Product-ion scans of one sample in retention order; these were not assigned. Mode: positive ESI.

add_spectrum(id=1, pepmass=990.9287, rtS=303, peaks={
    226.1180: 100,
    183.1486: 48,
    211.1440: 35,
    323.1715: 26,
    198.1252: 24,
    453.2452: 22,
    624.3675: 22,
    436.2559: 21,
    511.2867: 20,
    226.1554: 19,
    169.1344: 19,
    697.3674: 16,
    327.1638: 16,
    217.1324: 16,
    729.4045: 15,
    227.1231: 15,
    640.3710: 13,
    110.0718: 13
})

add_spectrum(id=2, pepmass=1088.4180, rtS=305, peaks={
    226.1186: 100,
    183.1503: 69,
    436.2517: 55,
    323.1705: 53,
    624.3676: 38,
    211.1450: 29,
    268.1281: 28,
    200.1407: 26,
    226.1545: 23,
    410.2397: 20,
    367.2337: 19,
    437.2591: 19,
    1060.6235: 19,
    354.1750: 19,
    598.3056: 18,
    507.2224: 18,
    286.1405: 18,
    511.2902: 18
})

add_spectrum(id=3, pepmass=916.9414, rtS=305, peaks={
    226.1177: 100,
    211.1436: 67,
    183.1487: 65,
    640.3791: 29,
    624.3723: 28,
    436.2537: 27,
    198.1248: 26,
    323.1721: 25,
    327.1639: 23,
    511.2830: 23,
    453.2439: 23,
    697.3652: 22,
    169.1324: 21,
    507.2232: 21,
    226.1550: 20,
    354.1781: 20,
    217.1376: 19,
    309.1567: 17
})

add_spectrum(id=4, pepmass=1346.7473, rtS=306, peaks={
    565.2974: 100,
    678.3814: 79,
    494.2584: 65,
    267.1339: 61,
    791.4649: 44,
    566.2955: 40,
    862.4770: 37,
    366.2019: 34,
    679.3845: 28,
    1143.6526: 25,
    226.1186: 22,
    863.4742: 22,
    338.2050: 22,
    904.5509: 22,
    1144.6415: 22,
    325.1847: 22,
    367.2030: 18,
    313.1862: 17
})

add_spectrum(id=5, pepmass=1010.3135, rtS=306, peaks={
    226.1187: 100,
    565.2942: 43,
    211.1446: 42,
    183.1487: 42,
    197.1255: 38,
    323.1715: 36,
    366.1997: 34,
    354.1769: 32,
    268.1651: 31,
    325.1853: 28,
    507.2201: 26,
    426.2301: 25,
    448.2290: 25,
    338.2086: 22,
    494.2600: 22,
    198.1235: 21,
    678.3878: 21,
    169.1319: 20
})

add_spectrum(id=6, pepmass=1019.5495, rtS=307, peaks={
    226.1175: 100,
    183.1499: 51,
    323.1691: 46,
    211.1442: 45,
    436.2560: 44,
    198.1218: 34,
    268.1277: 33,
    200.1391: 31,
    197.1294: 31,
    565.2965: 30,
    354.1783: 30,
    511.2823: 30,
    228.1360: 30,
    327.1677: 28,
    280.1662: 27,
    624.3687: 27,
    267.1345: 27,
    862.4773: 26
})

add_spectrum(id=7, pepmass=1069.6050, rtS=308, peaks={
    226.1178: 100,
    183.1492: 52,
    354.1733: 45,
    436.2528: 43,
    323.1765: 41,
    211.1430: 41,
    640.3776: 28,
    511.2838: 28,
    227.1206: 24,
    453.2385: 23,
    437.2587: 23,
    169.1319: 21,
    115.0881: 21,
    507.2303: 21,
    624.3724: 20,
    198.1240: 20,
    388.1632: 20,
    697.3680: 19
})

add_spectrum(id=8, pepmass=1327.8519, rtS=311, peaks={
    226.1172: 100,
    436.2531: 84,
    381.2122: 77,
    268.1283: 69,
    286.1379: 55,
    399.2234: 53,
    624.3678: 49,
    183.1492: 43,
    511.2824: 40,
    323.1701: 39,
    1059.6210: 38,
    211.1427: 38,
    371.2285: 32,
    1060.6050: 29,
    198.1214: 24,
    470.2438: 21,
    327.1662: 21,
    260.1078: 20
})

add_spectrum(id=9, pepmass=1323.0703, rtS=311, peaks={
    494.2605: 100,
    226.1180: 77,
    607.3430: 66,
    436.2568: 50,
    381.2119: 49,
    1143.6439: 41,
    268.1296: 39,
    286.1378: 39,
    323.1728: 38,
    720.4307: 35,
    862.4681: 32,
    399.2154: 30,
    946.5357: 28,
    423.2200: 27,
    198.1268: 27,
    511.2843: 27,
    269.1310: 26,
    624.3785: 26
})

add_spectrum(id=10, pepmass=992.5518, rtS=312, peaks={
    226.1179: 100,
    211.1439: 51,
    286.1390: 50,
    268.1283: 45,
    183.1486: 44,
    381.2122: 43,
    354.1749: 41,
    624.3682: 40,
    436.2529: 30,
    323.1712: 30,
    399.2230: 29,
    511.2846: 28,
    598.3055: 26,
    198.1234: 23,
    327.1657: 23,
    507.2225: 23,
    697.3671: 22,
    169.1330: 19
})

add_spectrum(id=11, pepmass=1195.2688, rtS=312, peaks={
    226.1183: 100,
    268.1287: 63,
    436.2549: 51,
    286.1392: 50,
    211.1436: 50,
    399.2235: 50,
    381.2135: 47,
    183.1483: 43,
    323.1719: 34,
    624.3711: 29,
    1060.6027: 29,
    371.2285: 27,
    1143.6488: 27,
    598.3042: 27,
    1059.6160: 25,
    511.2851: 25,
    327.1653: 21,
    1144.6533: 21
})

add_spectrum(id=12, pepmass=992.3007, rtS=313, peaks={
    226.1172: 100,
    211.1446: 45,
    183.1503: 44,
    436.2522: 34,
    624.3698: 31,
    268.1299: 29,
    286.1400: 28,
    354.1747: 28,
    110.0727: 27,
    381.2080: 25,
    511.2879: 23,
    507.2222: 22,
    323.1707: 22,
    399.2249: 21,
    598.3057: 18,
    233.1315: 17,
    325.1896: 17,
    862.4702: 17
})

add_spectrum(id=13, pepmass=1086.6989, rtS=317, peaks={
    226.1190: 100,
    183.1484: 42,
    268.1280: 40,
    436.2552: 40,
    624.3701: 37,
    323.1712: 35,
    286.1386: 34,
    381.2129: 33,
    399.2238: 32,
    511.2854: 30,
    211.1430: 25,
    507.2216: 23,
    354.1758: 23,
    426.2334: 22,
    371.2300: 21,
    598.3025: 20,
    197.1283: 20,
    205.1192: 20
})

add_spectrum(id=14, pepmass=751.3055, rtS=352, peaks={
    437.1926: 100,
    438.1933: 24,
    439.2011: 12,
    169.1308: 5,
    567.9012: 4,
    747.6235: 4,
    98.9929: 4
})

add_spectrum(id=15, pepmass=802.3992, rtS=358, peaks={
    556.3019: 100,
    337.2711: 88,
    557.3004: 23,
    220.0366: 20,
    604.3146: 20,
    338.2740: 16,
    586.3088: 14,
    538.2891: 12,
    170.0798: 10,
    152.0834: 10,
    149.0102: 9,
    294.0672: 8,
    568.3025: 8,
    142.0254: 8,
    478.2938: 6,
    766.3725: 5,
    123.0606: 5,
    406.0078: 5
})

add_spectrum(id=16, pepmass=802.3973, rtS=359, peaks={
    337.2734: 100,
    556.3021: 68,
    220.0363: 26,
    338.2750: 25,
    538.2966: 22,
    557.3011: 18,
    140.0708: 17,
    539.2926: 17,
    587.3096: 13,
    205.0147: 9,
    605.3378: 8,
    784.3733: 8,
    170.0976: 8,
    170.0830: 7,
    294.0758: 7,
    295.0194: 7,
    672.9203: 7,
    104.0553: 7
})

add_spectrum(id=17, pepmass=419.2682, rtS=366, peaks={
    265.1313: 100,
    247.1219: 64,
    229.1104: 16,
    211.0989: 13,
    283.1428: 12,
    266.1342: 6,
    248.1266: 5
})

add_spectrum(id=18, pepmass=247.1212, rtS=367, peaks={
    247.1214: 100,
    229.1116: 45,
    211.1030: 15,
    109.0681: 14,
    230.1104: 14,
    110.9795: 12,
    147.0367: 10,
    196.0820: 10,
    153.0144: 8,
    211.1323: 8,
    172.9515: 8,
    173.0669: 8,
    128.0010: 8,
    114.0505: 7,
    195.1241: 7,
    172.0309: 7,
    203.0512: 7
})

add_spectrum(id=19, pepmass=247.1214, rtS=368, peaks={
    229.1140: 100,
    247.1179: 71,
    212.1041: 37,
    211.0977: 31,
    128.9848: 17,
    173.0587: 15,
    231.1054: 15,
    202.0782: 14,
    122.9117: 13,
    134.9800: 13,
    225.1133: 13,
    183.0726: 12,
    195.0377: 12,
    217.0796: 12,
    229.0755: 12,
    151.0679: 12,
    154.9743: 12
})

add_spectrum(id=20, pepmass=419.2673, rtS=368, peaks={
    265.1315: 100,
    247.1214: 54,
    283.1418: 14,
    229.1105: 13,
    211.1014: 8,
    266.1356: 7,
    419.2653: 5,
    267.1282: 4,
    248.1266: 4
})

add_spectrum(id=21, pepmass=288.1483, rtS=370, peaks={
    265.1320: 100,
    247.1191: 48,
    229.1135: 13,
    283.1418: 10,
    266.1429: 9,
    105.0184: 8,
    211.0992: 7,
    247.2598: 6,
    270.1598: 6,
    187.0318: 6,
    154.9416: 6,
    225.0572: 6,
    148.0780: 5,
    242.1847: 5,
    159.0360: 5,
    155.0309: 5,
    249.1506: 5,
    206.1877: 5
})

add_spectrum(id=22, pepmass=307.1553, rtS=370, peaks={
    265.1310: 100,
    247.1180: 32,
    229.1140: 15,
    283.1425: 13,
    211.1018: 11,
    263.0974: 11,
    249.8845: 9,
    135.0066: 8,
    123.0499: 8,
    200.0148: 7,
    305.2603: 7,
    233.1047: 7,
    232.8592: 6,
    153.0493: 6,
    123.0775: 6,
    149.0202: 6,
    266.1338: 6,
    211.8777: 6
})

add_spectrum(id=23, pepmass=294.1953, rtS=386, peaks={
    275.1519: 100,
    149.0105: 55,
    131.0000: 36,
    257.1410: 34,
    167.0225: 33,
    239.1316: 30,
    276.1560: 26,
    223.0501: 19,
    95.0859: 13,
    185.0328: 7,
    258.1410: 7,
    149.0902: 7,
    257.2063: 7,
    82.9805: 5,
    100.9892: 5,
    81.0791: 4,
    122.0712: 4,
    187.1130: 4
})

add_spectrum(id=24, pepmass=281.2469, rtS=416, peaks={
    149.0229: 100,
    275.1530: 48,
    150.0282: 10,
    276.1587: 9,
    121.0292: 7,
    277.1609: 6,
    173.0135: 6,
    257.1358: 6,
    115.1280: 5,
    239.1493: 5,
    258.1456: 5,
    239.1303: 5,
    219.0631: 5,
    248.9188: 5,
    279.1314: 5,
    157.0826: 5,
    226.1501: 5,
    265.1500: 5
})

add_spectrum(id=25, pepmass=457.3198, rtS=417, peaks={
    275.1520: 100,
    293.1626: 44,
    257.1415: 22,
    239.1314: 15,
    276.1567: 12,
    277.1860: 6,
    294.1676: 5,
    311.1753: 4
})

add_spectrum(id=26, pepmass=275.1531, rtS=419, peaks={
    275.1528: 100,
    257.1414: 20,
    239.1316: 17,
    258.1443: 6,
    240.1350: 4,
    84.9590: 2,
    211.0594: 2,
    219.0895: 2,
    217.0836: 2,
    234.1708: 1,
    273.1688: 1,
    200.0753: 1,
    241.1365: 1,
    211.0853: 1,
    195.0602: 1,
    119.0846: 1,
    245.1145: 1,
    237.9793: 1
})

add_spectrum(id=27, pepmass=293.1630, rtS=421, peaks={
    275.1537: 100,
    293.1642: 51,
    257.1434: 30,
    276.1584: 26,
    239.1312: 12,
    165.0038: 5,
    240.1331: 5,
    146.9980: 5
})

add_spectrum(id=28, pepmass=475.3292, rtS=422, peaks={
    275.1522: 100,
    293.1639: 40,
    257.1407: 19,
    276.1560: 13,
    239.1320: 13,
    311.1700: 10,
    294.1702: 8,
    295.1639: 6,
    312.1747: 4
})

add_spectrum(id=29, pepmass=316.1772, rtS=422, peaks={
    275.1535: 100,
    293.1621: 39,
    149.0584: 31,
    257.1424: 20,
    239.1328: 19,
    276.1554: 18,
    105.0331: 8,
    297.1577: 8,
    271.0996: 7,
    294.1749: 7,
    174.9888: 6,
    275.2050: 5,
    279.1403: 5,
    97.9945: 5,
    311.1768: 4
})

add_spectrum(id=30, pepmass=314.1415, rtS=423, peaks={
    275.1543: 100,
    149.0592: 46,
    293.1631: 45,
    257.1402: 39,
    276.1581: 25,
    239.1310: 25,
    105.0345: 19,
    203.0557: 15,
    294.1700: 11,
    271.1009: 9,
    206.0679: 6,
    97.1039: 6,
    279.1397: 6,
    273.1004: 6,
    295.1855: 5,
    147.1165: 5,
    170.9941: 5,
    151.0262: 5
})

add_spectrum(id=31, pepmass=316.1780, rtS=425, peaks={
    275.1518: 100,
    105.0325: 40,
    149.0620: 40,
    293.1678: 29,
    239.1357: 14,
    276.1521: 11,
    257.1396: 10,
    192.8784: 8,
    294.1630: 8,
    151.0224: 7,
    311.1681: 7,
    258.1441: 6,
    273.8860: 6,
    194.9572: 5,
    171.0094: 5,
    194.8634: 5,
    223.0672: 5,
    295.1698: 5
})

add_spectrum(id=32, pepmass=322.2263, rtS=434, peaks={
    303.1845: 100,
    267.1649: 34,
    285.1732: 34,
    167.0218: 24,
    131.0027: 23,
    223.0469: 23,
    304.1902: 21,
    149.0124: 18,
    112.9917: 8,
    112.0278: 7,
    109.1028: 7,
    301.1708: 7,
    305.1875: 7,
    137.0111: 6,
    116.9871: 6,
    185.0276: 5,
    98.9761: 5,
    285.2494: 5
})

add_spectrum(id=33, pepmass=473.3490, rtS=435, peaks={
    303.1839: 100,
    223.0495: 75,
    359.2113: 53,
    377.2192: 48,
    167.0219: 38,
    285.1732: 34,
    322.2228: 32,
    217.1268: 28,
    304.1860: 27,
    149.0112: 25,
    112.0275: 23,
    321.1945: 23,
    131.0010: 17,
    473.3434: 16,
    285.2405: 14,
    322.7320: 12,
    211.2034: 10,
    267.1610: 10
})

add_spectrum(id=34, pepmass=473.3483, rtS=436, peaks={
    303.1838: 100,
    322.2247: 39,
    473.3484: 38,
    223.0477: 37,
    217.1284: 36,
    167.0232: 30,
    267.1652: 28,
    321.2061: 26,
    359.2075: 26,
    285.1753: 16,
    149.0118: 15,
    317.1795: 13,
    378.2164: 12,
    294.2217: 12,
    304.1837: 11,
    131.0017: 11,
    471.3519: 10,
    377.2233: 9
})

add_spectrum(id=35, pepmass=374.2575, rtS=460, peaks={
    337.2047: 100,
    263.2370: 28,
    355.2136: 27,
    167.0226: 26,
    131.0013: 25,
    319.1965: 22,
    338.2098: 22,
    149.0103: 19,
    317.1775: 13,
    109.1030: 11,
    337.2685: 10,
    105.0678: 10,
    107.0868: 9,
    95.0867: 9,
    121.1030: 8,
    93.0720: 7,
    339.2126: 7,
    123.1137: 6
})

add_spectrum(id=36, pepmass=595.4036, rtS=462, peaks={
    335.1897: 100,
    317.1789: 73,
    336.1921: 20,
    318.1824: 13,
    337.1983: 4
})

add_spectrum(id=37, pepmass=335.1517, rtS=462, peaks={
    317.1792: 100,
    140.9842: 31,
    131.0016: 27,
    174.9908: 23,
    185.0067: 20,
    318.1839: 18,
    153.9926: 17,
    177.0202: 16,
    333.1516: 16,
    149.0148: 15,
    165.0083: 15,
    116.9840: 14,
    143.0000: 13,
    170.9964: 13,
    134.9970: 13,
    187.0000: 12,
    189.0076: 11,
    225.0410: 11
})

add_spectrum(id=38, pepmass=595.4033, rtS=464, peaks={
    335.1894: 100,
    317.1796: 75,
    336.1927: 18,
    318.1833: 15
})

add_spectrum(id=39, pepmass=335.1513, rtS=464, peaks={
    317.1787: 100,
    189.0027: 22,
    166.9987: 19,
    142.9775: 14,
    142.9995: 14,
    156.9779: 13,
    187.0054: 11,
    170.9947: 10,
    149.0083: 10,
    157.0154: 10,
    172.9978: 10,
    214.9915: 10,
    140.9827: 10,
    190.9982: 9,
    185.0124: 9,
    174.9856: 9,
    132.9901: 9,
    169.0138: 9
})

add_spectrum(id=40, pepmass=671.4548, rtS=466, peaks={
    335.1889: 100,
    317.1799: 73,
    337.2057: 54,
    336.1962: 15,
    319.2012: 14,
    338.2064: 10,
    671.4478: 8,
    353.1969: 7,
    355.2166: 7,
    356.2228: 5,
    318.1836: 5,
    393.2322: 5,
    394.2379: 5
})

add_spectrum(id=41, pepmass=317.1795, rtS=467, peaks={
    317.1783: 100,
    149.0581: 35,
    105.0357: 21,
    128.9875: 17,
    171.0327: 14,
    165.0030: 12,
    207.0640: 11,
    257.1045: 11,
    189.0501: 10,
    237.0838: 10,
    166.0535: 9,
    146.9938: 9,
    149.9444: 9,
    140.0090: 8,
    150.0596: 8,
    186.0222: 8,
    225.1298: 7,
    123.1193: 7
})

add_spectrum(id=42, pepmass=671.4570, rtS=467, peaks={
    335.1916: 100,
    317.1770: 42,
    337.2026: 22,
    336.1930: 15,
    669.3275: 8,
    318.1839: 8,
    319.1922: 7,
    617.4000: 7,
    323.8224: 7,
    333.1525: 6,
    393.2324: 6,
    353.2026: 5,
    319.2865: 5,
    504.3430: 5,
    488.3188: 5,
    356.2168: 5,
    269.9598: 5,
    191.0060: 4
})

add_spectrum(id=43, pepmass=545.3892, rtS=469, peaks={
    335.1907: 100,
    317.1789: 67,
    336.1934: 19,
    318.1815: 7,
    353.1999: 6,
    337.2034: 5,
    223.0572: 4
})

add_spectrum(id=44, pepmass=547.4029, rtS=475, peaks={
    311.1898: 100,
    329.2008: 89,
    293.1765: 24,
    312.1948: 15,
    330.2043: 11,
    331.2068: 7
})

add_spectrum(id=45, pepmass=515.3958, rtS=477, peaks={
    331.2162: 100,
    223.0480: 73,
    350.2573: 60,
    231.1425: 49,
    387.2426: 40,
    313.2045: 30,
    405.2493: 30,
    295.1939: 26,
    167.0226: 24,
    350.7600: 20,
    349.2263: 18,
    332.2223: 17,
    149.0124: 15,
    313.2735: 15,
    112.0285: 12,
    406.2557: 11,
    131.0009: 7,
    212.1367: 6
})

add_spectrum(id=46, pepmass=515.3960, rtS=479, peaks={
    331.2158: 100,
    350.2578: 62,
    231.1421: 52,
    223.0496: 47,
    387.2401: 39,
    167.0223: 37,
    313.2047: 35,
    405.2549: 29,
    349.2242: 21,
    295.1956: 21,
    112.0281: 18,
    350.7596: 16,
    149.0137: 13,
    332.2181: 13,
    131.0023: 13,
    240.1499: 9,
    313.2730: 9,
    224.0523: 8
})

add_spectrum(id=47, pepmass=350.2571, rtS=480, peaks={
    331.2151: 100,
    149.0133: 35,
    167.0229: 28,
    313.2022: 24,
    332.2117: 21,
    223.0472: 19,
    313.2711: 17,
    295.1917: 14,
    135.1119: 13,
    131.0004: 12,
    241.0626: 11,
    185.0287: 9,
    161.0105: 9,
    203.0236: 8,
    125.9837: 8,
    174.9892: 8,
    195.1213: 7,
    227.2036: 7
})

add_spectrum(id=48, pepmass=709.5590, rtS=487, peaks={
    379.2816: 100,
    353.2669: 37,
    380.2861: 22,
    354.2692: 9,
    184.0730: 6
})

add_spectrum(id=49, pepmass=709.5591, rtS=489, peaks={
    379.2826: 100,
    353.2658: 37,
    380.2849: 21,
    184.0725: 18,
    354.2733: 8
})

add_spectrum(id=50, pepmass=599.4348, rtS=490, peaks={
    337.2046: 100,
    319.1960: 22,
    355.2150: 22,
    338.2074: 21,
    320.1974: 4,
    356.2216: 4
})

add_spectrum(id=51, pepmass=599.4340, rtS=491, peaks={
    337.2047: 100,
    319.1955: 21,
    355.2158: 19,
    338.2072: 18,
    320.1987: 6
})

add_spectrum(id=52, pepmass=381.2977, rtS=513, peaks={
    189.0057: 100,
    185.0093: 88,
    174.9904: 69,
    170.9950: 59,
    130.9993: 51,
    199.0256: 49,
    203.0217: 48,
    153.0213: 41,
    167.0367: 38,
    155.0140: 35,
    187.0083: 32,
    157.0160: 28,
    181.0515: 25,
    172.9894: 24,
    156.9774: 23,
    190.9992: 23,
    176.9862: 21,
    142.9964: 21
})

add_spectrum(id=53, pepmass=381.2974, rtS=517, peaks={
    189.0053: 100,
    185.0111: 83,
    174.9899: 67,
    170.9956: 59,
    203.0226: 50,
    149.0093: 43,
    381.2987: 41,
    190.9990: 34,
    176.9858: 33,
    157.0135: 32,
    187.0080: 31,
    131.0009: 31,
    153.0204: 30,
    199.0273: 28,
    167.0349: 24,
    172.9895: 22,
    171.0290: 22,
    213.0422: 21
})

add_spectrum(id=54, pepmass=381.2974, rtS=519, peaks={
    189.0046: 100,
    185.0094: 93,
    174.9899: 90,
    203.0211: 56,
    199.0265: 49,
    130.9998: 45,
    176.9878: 42,
    191.0028: 37,
    157.0150: 36,
    170.9956: 34,
    167.0366: 34,
    149.0116: 29,
    381.2989: 28,
    140.9849: 21,
    205.0190: 21,
    217.0354: 20,
    187.0050: 20,
    181.0518: 20
})

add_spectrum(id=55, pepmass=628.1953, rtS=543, peaks={
    355.0698: 100,
    299.0615: 76,
    223.0641: 59,
    285.0100: 39,
    356.0699: 38,
    359.0289: 35,
    225.0426: 34,
    357.0669: 18,
    281.0517: 15,
    429.0897: 15,
    286.0105: 13,
    167.0567: 13,
    300.0639: 12,
    303.0192: 11,
    371.1039: 10,
    266.9979: 10,
    373.0787: 10,
    224.0620: 9
})

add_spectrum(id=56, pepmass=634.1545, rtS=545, peaks={
    634.1475: 100,
    356.0674: 41,
    359.0643: 35,
    301.0603: 31,
    357.0611: 30,
    358.0624: 25,
    365.1085: 21,
    277.0602: 20,
    268.9993: 16,
    353.1772: 15,
    229.0377: 14,
    330.8105: 14,
    90.9752: 13,
    217.0133: 13,
    267.9961: 13,
    354.2657: 13,
    284.0555: 13,
    567.1248: 13
})

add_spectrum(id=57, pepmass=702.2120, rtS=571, peaks={
    355.0721: 100,
    184.0730: 87,
    359.0285: 82,
    299.0619: 66,
    223.0636: 66,
    356.0693: 39,
    371.0961: 30,
    285.0123: 26,
    429.0862: 25,
    167.0545: 24,
    224.0659: 19,
    341.0150: 19,
    225.0419: 19,
    300.0645: 18,
    430.0842: 18,
    373.0964: 16,
    297.0799: 16,
    357.0696: 15
})

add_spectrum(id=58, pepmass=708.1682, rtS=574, peaks={
    184.0733: 100,
    708.1717: 54,
    357.0690: 34,
    300.0600: 23,
    224.0638: 21,
    361.0228: 18,
    299.0633: 17,
    356.0795: 13,
    431.0917: 13,
    266.9986: 12,
    359.0655: 11,
    358.0785: 11,
    355.0693: 11,
    362.0267: 10,
    286.0186: 9,
    302.0669: 9,
    365.1325: 9,
    363.0228: 8
})

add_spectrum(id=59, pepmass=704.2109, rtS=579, peaks={
    184.0735: 100,
    299.0626: 67,
    355.0697: 62,
    339.2909: 49,
    356.0703: 41,
    359.0291: 28,
    357.0706: 25,
    285.0126: 20,
    223.0623: 19,
    281.0501: 17,
    429.0837: 15,
    268.9811: 13,
    225.0641: 13,
    267.0047: 13,
    337.2778: 12,
    286.0090: 12,
    431.1006: 12,
    303.0201: 11
})

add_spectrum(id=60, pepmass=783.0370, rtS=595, peaks={
    184.0729: 100,
    591.3627: 20,
    115.0749: 20,
    649.4261: 16,
    707.4451: 16,
    475.2925: 14,
    765.5073: 14,
    279.1795: 13,
    766.4919: 12,
    233.1747: 11,
    533.3251: 11,
    359.2119: 10,
    203.1253: 9,
    261.1707: 8,
    182.8743: 8,
    476.3051: 7,
    157.1189: 7,
    762.9879: 6
})

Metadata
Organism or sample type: Homo sapiens
Instrument: maXis
Sample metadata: clinical group: healthy; extract: methanol-water (4:1); method: positive ESI, C18 RP-UPLC, maXis Impact, 10 uL injection; material: breast milk
Tags: breast milk, GNPS, SEED CMI
